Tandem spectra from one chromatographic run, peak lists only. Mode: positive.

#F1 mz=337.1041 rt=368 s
w (up to 10%) | 125.0152; 136.0733; 136.9341; 142.9231; 158.0071; 185.0991; 200.0590; 202.8493; 210.9663; 212.0964; 218.0578; 244.0958; 251.9403; 256.8795; 280.9235; 289.0511; 292.1357; 293.1468; 299.1425; 303.1000; 303.1716; 313.2008; 316.1767; 328.1095
m (10 to 40%) | 289.1597; 301.1571; 315.1257
s (over 40%) | 337.1058

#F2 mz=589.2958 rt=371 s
w (up to 10%) | 124.0741; 158.0752; 181.1051; 197.1091; 211.1190; 212.1381; 226.1105; 239.1145; 241.1380; 242.1398; 273.1616; 297.1278; 299.0978; 304.1729; 344.1678; 346.1895; 464.2139; 466.2353; 467.2331; 587.2789
m (10 to 40%) | 180.1022; 300.1420; 302.1574; 343.1647; 589.3015
s (over 40%) | 299.1390; 301.1553; 303.1726

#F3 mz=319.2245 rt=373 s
w (up to 10%) | 89.0537; 135.0081; 149.0158; 220.0900; 255.2161; 257.1489; 260.9265; 272.0533; 275.1616; 290.9179; 299.1907
m (10 to 40%) | 287.1075
s (over 40%) | 319.2229

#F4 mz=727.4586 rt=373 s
w (up to 10%) | 136.0760; 178.0523; 184.0882; 184.1304; 186.0867; 214.0993; 276.1040; 289.1567; 339.0913; 339.2895; 417.0271; 417.1650; 433.8493; 471.0246; 472.5328; 479.2590; 506.7841; 565.6226; 597.7251; 636.7401; 641.3405; 655.1187; 657.9894; 669.0161; 669.1830; 713.3772
m (10 to 40%) | 523.6097
s (over 40%) | 727.4675

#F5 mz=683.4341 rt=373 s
w (up to 10%) | 184.1043; 231.0609; 306.6967; 318.8556; 347.1675; 353.0542; 376.8606; 412.9799; 419.0439; 419.2313; 447.1239; 462.3926; 526.1532; 537.4175; 557.6646; 596.4912; 608.1440; 614.6199; 616.9940; 623.3211; 640.9866; 645.2242; 645.3704; 649.2079; 651.9337; 680.4666
m (10 to 40%) | 597.3367
s (over 40%) | 683.4352

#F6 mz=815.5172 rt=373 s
w (up to 10%) | 145.0961; 262.8372; 275.8283; 282.2788; 313.1513; 351.1723; 366.1138; 400.1077; 407.9144; 471.1290; 495.2432; 534.5306; 537.1771; 549.1894; 552.7874; 653.2319; 689.1560; 709.0041; 729.5381; 729.9846; 755.9213; 788.7731; 812.6356; 813.1454; 813.4424
m (10 to 40%) | 743.1255
s (over 40%) | 184.0708; 815.5109

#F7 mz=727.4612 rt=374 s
w (up to 10%) | 86.0968; 121.0997; 160.0329; 199.0951; 200.1101; 212.0857; 215.0920; 221.1338; 222.0410; 228.1043; 308.0205; 390.2704; 392.0520; 458.9983; 463.2516; 516.0076; 518.3270; 520.2877; 641.3416; 642.3461; 643.2933; 645.2639; 666.4852; 678.0262; 679.7149; 691.9244; 723.5139
s (over 40%) | 727.4589

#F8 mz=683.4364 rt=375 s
w (up to 10%) | 158.0681; 199.0351; 232.1305; 321.0932; 321.2170; 341.1186; 369.0912; 377.0921; 391.2005; 403.1310; 419.1880; 490.7169; 533.3039; 550.8525; 559.3456; 598.3321; 601.9957; 608.5533; 626.3319; 627.2452; 629.2643; 636.9831; 641.1423; 644.2570; 644.4731; 649.3427; 681.9263
s (over 40%) | 683.4329

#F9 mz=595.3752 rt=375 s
w (up to 10%) | 100.9479; 126.8653; 162.0090; 164.0778; 181.1004; 183.0172; 214.0591; 245.1035; 274.1578; 290.1615; 313.2283; 344.1675; 345.1740; 407.2247; 450.1262; 543.3607; 550.0108; 571.5220; 593.3196; 593.3450
m (10 to 40%) | 180.1057; 303.1756; 304.1733; 467.2367; 592.3232
s (over 40%) | 301.1582; 302.1597; 595.3810

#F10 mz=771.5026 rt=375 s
m (10 to 40%) | 161.0949; 177.0704; 226.9818; 282.0240; 322.0629; 338.1060; 355.0358; 437.2104; 505.1866; 519.1682; 546.1804; 546.6683; 678.1337; 698.3665; 702.0661; 712.5581
s (over 40%) | 147.1137; 170.0923; 242.9393; 357.9653; 379.0831; 383.1261; 472.2377; 552.0212; 600.7488; 615.7556; 685.3825; 727.9385

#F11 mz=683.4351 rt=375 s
w (up to 10%) | 98.9849; 151.9965; 201.0686; 213.9021; 223.1098; 227.1758; 230.1113; 268.2747; 276.9870; 290.9561; 306.0635; 332.1699; 341.1920; 341.3302; 365.1393; 370.0882; 387.8889; 401.1378; 402.9438; 444.1840; 533.6905; 590.6762; 640.2794; 666.2798; 681.3176; 681.4273; 681.4993
s (over 40%) | 683.4357

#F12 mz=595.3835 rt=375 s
w (up to 10%) | 189.0127; 194.9412; 195.0004; 199.0947; 222.2305; 227.1220; 263.1007; 265.0066; 274.1639; 299.1231; 304.1604; 313.1554; 344.1653; 351.2223; 374.3506; 395.0134; 400.3817; 467.2404; 509.2375; 509.2755; 526.5515; 592.3259; 593.3441
m (10 to 40%) | 181.1071; 301.1580; 302.1631; 303.1672
s (over 40%) | 595.3823

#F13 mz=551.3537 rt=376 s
w (up to 10%) | 135.1128; 138.0876; 155.0065; 162.9957; 168.0686; 180.1014; 188.0591; 199.1502; 209.1134; 215.1031; 218.9542; 222.1059; 248.9292; 299.1373; 300.8741; 301.1675; 315.0590; 334.2437; 350.6608; 399.0700; 418.0711; 446.2099; 465.2461; 479.2321; 487.0130; 495.2698; 525.2775
s (over 40%) | 551.3588

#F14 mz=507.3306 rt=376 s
w (up to 10%) | 84.0422; 133.1000; 142.0258; 147.1136; 161.1322; 175.1086; 208.0485; 230.1095; 243.1304; 243.3017; 250.1515; 257.0932; 257.1154; 273.1205; 303.1824; 314.2507; 341.3524; 365.0849; 381.1937; 385.0784; 415.1880; 419.9103; 453.2450; 463.0047; 485.7275; 505.3696
m (10 to 40%) | 369.3553
s (over 40%) | 507.3287

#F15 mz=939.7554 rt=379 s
w (up to 10%) | 321.2109; 322.2136; 340.2253; 341.2255; 358.2348; 359.2342; 376.2460; 641.4937; 642.4960; 643.4810
m (10 to 40%) | 339.2215; 345.2390; 375.2429
s (over 40%) | 357.2319; 639.4878; 640.4910

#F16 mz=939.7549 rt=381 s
w (up to 10%) | 321.2110; 322.2143; 340.2253; 341.2238; 358.2354; 359.2357; 376.2467; 641.4926; 642.4907; 643.4839; 645.5080
m (10 to 40%) | 339.2213; 345.2384; 375.2423
s (over 40%) | 357.2322; 639.4880; 640.4912

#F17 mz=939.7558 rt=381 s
w (up to 10%) | 321.2100; 340.2241; 345.2379; 358.2357; 359.2365; 376.2431; 639.3604; 641.4907; 642.4913; 643.4829; 645.5084
m (10 to 40%) | 339.2216; 357.2321; 375.2408; 640.4905
s (over 40%) | 639.4874

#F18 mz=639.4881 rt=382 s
w (up to 10%) | 147.0242; 173.1278; 277.3470; 305.1103; 323.2523; 337.1086; 341.2191; 344.2242; 345.2381; 346.4016; 357.1668; 359.2368; 361.2228; 364.0357; 369.4501; 376.2394; 377.2489; 380.2505; 398.2728; 500.9926; 615.8880
m (10 to 40%) | 321.2102; 340.2224; 358.2349; 375.2421
s (over 40%) | 339.2212; 357.2319; 639.4879

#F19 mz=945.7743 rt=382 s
w (up to 10%) | 321.2100; 323.2460; 325.2098; 340.2233; 343.2150; 345.1833; 347.2377; 358.2372; 359.2333; 361.2259; 375.2445; 376.2478; 377.2386; 640.4203; 642.4911; 643.4808; 644.4907; 645.4478; 647.5050
m (10 to 40%) | 339.2201; 346.2413; 357.2324; 639.4914; 640.4905; 641.4878; 645.5047; 646.5015
s (over 40%) | 345.2374

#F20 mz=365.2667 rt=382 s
w (up to 10%) | 113.0959; 135.0774; 139.0517; 151.1506; 153.1557; 158.9639; 206.9568; 231.1119; 266.1333; 286.2503; 312.0271; 321.1923; 323.2502; 325.9962; 338.2153; 342.2520; 343.6586; 348.0266; 359.2679; 363.1639
s (over 40%) | 365.2666

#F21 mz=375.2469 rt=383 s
s (over 40%) | 157.1002; 186.1249; 208.8984; 214.0476; 216.0286; 231.1239; 281.2444; 289.1660; 314.2121; 327.1273; 335.2664; 347.2031; 351.9888; 355.2197; 357.8279

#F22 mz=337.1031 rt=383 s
w (up to 10%) | 121.0267; 198.0779; 202.0667; 207.0962; 216.1867; 227.1315; 245.1251; 265.2475; 267.9613; 277.2636; 288.1404; 301.1149; 303.1074; 307.1918; 323.2346
m (10 to 40%) | 321.2138
s (over 40%) | 337.1049

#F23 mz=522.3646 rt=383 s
w (up to 10%) | 174.9325; 185.0721; 190.1230; 234.0900; 260.0569; 267.1226; 339.2206; 339.2810; 375.3923; 411.2220; 423.2594; 425.2191; 436.6592; 446.0672; 452.2722; 461.8376; 470.5221; 480.0169; 482.1081; 485.6897; 499.0275; 501.0276; 504.3363; 520.3377
m (10 to 40%) | 104.1062; 341.3068
s (over 40%) | 184.0728; 522.3585

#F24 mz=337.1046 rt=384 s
w (up to 10%) | 97.8835; 99.0928; 109.1017; 123.0431; 172.0806; 188.9688; 192.1576; 196.0916; 196.1691; 206.9647; 211.0984; 220.1775; 240.0589; 242.1468; 250.8929; 254.0760; 255.0669; 259.1312; 261.2539; 262.2531; 272.1605; 275.0099; 287.1390; 301.1500; 305.7436; 321.2089; 326.2097
s (over 40%) | 337.1049

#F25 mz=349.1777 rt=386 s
w (up to 10%) | 95.0841; 144.9876; 173.1296; 273.1221; 293.2076; 317.2028; 320.1665; 333.8656; 340.0096; 343.2203; 347.1621; 347.2554; 347.3813
m (10 to 40%) | 151.1040
s (over 40%) | 349.1763

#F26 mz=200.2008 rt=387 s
w (up to 10%) | 76.9257; 81.0732; 85.0829; 135.9635; 144.9901; 160.9529; 170.0130; 174.9740; 176.0233; 176.9938; 178.9726; 181.0984; 181.1602; 182.1920; 191.0588; 197.0129
m (10 to 40%) | 83.0883; 84.0810
s (over 40%) | 200.2034

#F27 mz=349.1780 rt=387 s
w (up to 10%) | 79.0210; 96.0143; 171.0706; 175.0287; 185.1237; 215.0558; 248.9052; 257.0783; 259.1664; 283.1694; 291.2344; 303.0157; 311.2115; 327.1660; 347.2369
m (10 to 40%) | 327.1211
s (over 40%) | 349.1757

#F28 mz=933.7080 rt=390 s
w (up to 10%) | 338.2090; 344.2275; 356.2191; 357.2220; 374.2299; 635.3228; 637.4624; 638.4614; 639.4525; 641.4771
m (10 to 40%) | 337.2063; 343.2232; 373.2273; 636.4600
s (over 40%) | 355.2160; 635.4569

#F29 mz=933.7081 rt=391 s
w (up to 10%) | 337.2044; 338.2107; 357.2218; 374.2304; 375.2327; 377.2211; 396.2387; 637.4622; 638.4698; 639.4578; 641.4704
m (10 to 40%) | 343.2212; 356.2186; 373.2259; 636.4596
s (over 40%) | 355.2158; 635.4557

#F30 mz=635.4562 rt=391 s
w (up to 10%) | 85.0501; 107.0844; 174.0115; 184.2226; 199.1016; 199.1444; 200.7958; 205.0730; 321.2345; 337.2735; 338.2042; 355.1744; 357.2137; 358.2178; 359.2028; 372.8703; 411.1379; 486.8529; 588.1201; 589.4506; 632.4298
m (10 to 40%) | 337.1053; 337.2014; 356.2174; 374.2287
s (over 40%) | 355.2167; 373.2266; 635.4518

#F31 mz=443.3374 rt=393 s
w (up to 10%) | 91.0533; 95.0826; 107.0864; 119.0840; 121.1040; 131.0734; 161.1236; 165.0609; 176.1585; 178.1656; 191.1905; 201.1467; 203.1582; 274.9061; 289.2478; 339.2191; 420.3221; 425.3610; 431.7754
m (10 to 40%) | 81.0726; 135.1135; 165.0932; 189.1620; 215.1883; 230.1915; 315.2656; 441.3737
s (over 40%) | 443.3381

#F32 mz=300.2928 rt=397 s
w (up to 10%) | 81.0664; 82.0246; 83.0860; 85.1000; 97.0994; 111.1134; 130.0783; 131.0872; 137.1294; 141.1294; 147.1182; 151.1113; 155.0062; 176.9934; 215.9326; 235.0956; 240.0708; 253.2433; 263.2381; 266.9894; 281.2384; 295.1482; 297.6981; 298.3026; 298.3448
m (10 to 40%) | 282.2827; 283.2682
s (over 40%) | 300.2892

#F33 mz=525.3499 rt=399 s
w (up to 10%) | 80.9465; 81.0303; 88.0376; 128.1398; 184.0254; 198.9728; 218.0574; 275.0128; 307.9947; 325.1748; 330.9080; 337.2153; 339.2773; 348.0633; 354.3035; 361.2673; 461.0167; 464.1779; 484.9160; 505.2921; 505.6532; 506.9658; 512.6891
m (10 to 40%) | 341.3062; 474.3496; 510.1399; 522.3615
s (over 40%) | 525.3525

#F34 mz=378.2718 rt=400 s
w (up to 10%) | 133.0879; 149.1321; 177.1609; 179.0719; 181.0742; 184.0697; 195.1252; 221.8841; 243.1509; 264.2628; 264.9258; 287.2834; 299.9469; 308.9414; 312.9789; 316.0829; 331.2099; 337.2742; 349.0109; 359.1959; 376.2312
m (10 to 40%) | 199.1516; 268.1622; 329.1709; 346.1336
s (over 40%) | 378.2714

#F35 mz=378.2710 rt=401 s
m (10 to 40%) | 101.0587; 135.0801; 153.0066; 159.8567; 179.0231; 256.9237; 263.8802; 264.9355; 269.1838; 314.9254; 355.1792; 355.2013; 357.2302; 363.2852; 376.3233
s (over 40%) | 378.2697

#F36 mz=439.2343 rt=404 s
w (up to 10%) | 82.9426; 147.1097; 155.0088; 171.0393; 180.0950; 183.9792; 190.0543; 193.0860; 207.0736; 263.0581; 268.1656; 284.0659; 315.2255; 319.2103; 338.1757; 349.2235; 361.1890; 373.0076; 377.1823; 390.8482; 403.8184; 437.2735
m (10 to 40%) | 338.2089; 355.2198; 393.2373; 394.2519; 439.2288
s (over 40%) | 337.2063

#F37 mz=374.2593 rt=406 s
w (up to 10%) | 97.0991; 118.9929; 121.0969; 123.1195; 127.1489; 137.0956; 149.0132; 199.1089; 235.2081; 269.2682; 291.1865; 292.0559; 294.2606; 301.1575; 315.2877; 336.2010
m (10 to 40%) | 81.0694; 106.0364; 131.0029; 151.1418; 207.1262; 311.2892; 317.1875; 337.2101; 355.2049; 360.2286; 366.2607
s (over 40%) | 374.2595

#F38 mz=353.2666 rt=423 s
w (up to 10%) | 77.0053; 82.9393; 90.0566; 99.0613; 114.0375; 123.1140; 131.0923; 135.1175; 158.9655; 177.1369; 181.1651; 187.9999; 216.9080; 226.0543; 241.1384; 287.1742; 295.2850; 311.9473; 313.3033; 332.2286; 332.3084; 335.2949; 336.2880; 338.3359; 349.3118; 351.2262
m (10 to 40%) | 331.3041
s (over 40%) | 353.2649

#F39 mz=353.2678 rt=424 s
m (10 to 40%) | 93.0307; 119.0178; 131.0913; 135.0793; 148.0881; 153.1649; 159.1183; 162.9868; 184.0469; 227.0848; 227.1822; 245.2250; 246.9010; 246.9810; 256.2593; 287.1755; 296.9340; 303.1752; 313.2873; 327.7122; 331.2451; 331.3069; 333.2733; 334.2522; 351.6571
s (over 40%) | 184.0741; 349.3158; 351.2277

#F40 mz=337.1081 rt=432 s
w (up to 10%) | 116.9786; 122.0598; 123.0370; 165.0231; 169.0519; 170.0361; 184.0709; 189.0123; 209.0871; 221.0754; 319.1931; 332.3669; 333.1839; 335.1712; 335.2124
s (over 40%) | 337.1061

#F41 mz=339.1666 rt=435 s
w (up to 10%) | 105.0253; 121.1006; 141.0217; 166.9982; 169.0143; 172.9910; 176.9951; 181.0525; 189.0107; 192.0083; 193.1927; 199.0426; 203.0208; 213.0205; 225.0426; 231.0432; 248.1804; 251.1519; 268.0939; 270.1113; 299.1994; 306.0865; 318.2367; 337.2068; 337.3156
m (10 to 40%) | 190.9997; 269.1022
s (over 40%) | 337.1049

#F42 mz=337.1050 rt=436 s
w (up to 10%) | 127.0023; 146.0943; 176.9865; 184.0735; 187.0015; 189.0045; 201.0166; 219.0263; 238.0738; 251.0742; 267.0674; 274.1883; 296.9781; 300.8811; 308.9100; 324.1489; 335.1286
s (over 40%) | 337.1027

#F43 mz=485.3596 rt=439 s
w (up to 10%) | 128.9494; 135.9556; 164.0668; 171.0129; 176.0360; 208.0644; 220.0489; 224.0090; 229.0559; 263.0656; 275.0462; 295.1837; 314.2955; 327.1717; 340.2918; 401.2412; 423.3165; 429.2486; 440.8044; 444.9902; 464.2834; 469.3287; 483.2693; 483.5394
m (10 to 40%) | 313.2773
s (over 40%) | 485.3583

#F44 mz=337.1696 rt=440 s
m (10 to 40%) | 136.9927; 158.0260; 168.9963; 170.9821; 185.0506; 190.0173; 195.1126; 281.1014
s (over 40%) | 135.0904; 151.0190; 174.9965; 176.9835; 186.9903; 189.0054; 196.9844; 202.9930; 205.0157; 212.1100; 218.0626; 232.8770; 264.2659; 335.2175; 337.1670

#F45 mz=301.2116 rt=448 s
w (up to 10%) | 82.0736; 89.0578; 95.0882; 96.0753; 99.0416; 111.1155; 112.0828; 121.0861; 135.1053; 140.9035; 154.1337; 164.0375; 233.2098; 239.2395; 240.2471; 242.2466; 256.7633; 257.2469; 259.2568; 261.1042; 276.2630; 277.2673; 282.2879; 299.2805
m (10 to 40%) | 258.2523
s (over 40%) | 301.2135

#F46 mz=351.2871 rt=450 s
w (up to 10%) | 75.0237; 90.9702; 99.0622; 107.9683; 147.0804; 157.0332; 158.9580; 184.0632; 189.0056; 223.1249; 226.9426; 227.0922; 234.0239; 290.1529; 293.1344; 305.2849; 313.1307; 346.1638; 349.1299; 349.1665
m (10 to 40%) | 331.3044
s (over 40%) | 351.2875

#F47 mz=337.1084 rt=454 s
w (up to 10%) | 82.9468; 90.9787; 107.9034; 123.1215; 142.1219; 151.0172; 165.0016; 166.1292; 168.1495; 180.1110; 185.0094; 204.0587; 219.0430; 224.1085; 225.0875; 227.0940; 232.0466; 249.1144; 265.8243; 269.2518; 292.1779; 321.1535
s (over 40%) | 337.1066

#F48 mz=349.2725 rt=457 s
w (up to 10%) | 107.0468; 165.9270; 184.0701; 217.0442; 301.1711; 315.2003; 332.1667; 346.9672; 347.1569; 347.1893; 347.2738; 347.3098
m (10 to 40%) | 347.2170
s (over 40%) | 349.2737

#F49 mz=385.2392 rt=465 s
w (up to 10%) | 84.0787; 97.1007; 109.1029; 143.1030; 156.0614; 165.1010; 179.1221; 190.9130; 202.8741; 218.8528; 257.1783; 316.7440; 321.3018; 338.3378; 340.8145; 349.1502; 356.9998
m (10 to 40%) | 383.2771
s (over 40%) | 385.2362

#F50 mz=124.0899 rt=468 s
w (up to 10%) | 123.0923; 123.8573; 124.0376
s (over 40%) | 124.0857

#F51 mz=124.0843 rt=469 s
w (up to 10%) | 107.0563
s (over 40%) | 124.0859

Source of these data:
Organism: Homo sapiens
Instrument: impact
Preparation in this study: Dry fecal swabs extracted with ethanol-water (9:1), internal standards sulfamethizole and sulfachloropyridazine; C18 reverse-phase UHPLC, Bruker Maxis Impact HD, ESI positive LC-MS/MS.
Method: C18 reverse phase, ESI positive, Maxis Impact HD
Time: day 6
Extract: ethanol-water (9:1)
Material: feces
Clinical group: healthy
Title: Malawi Legume Study
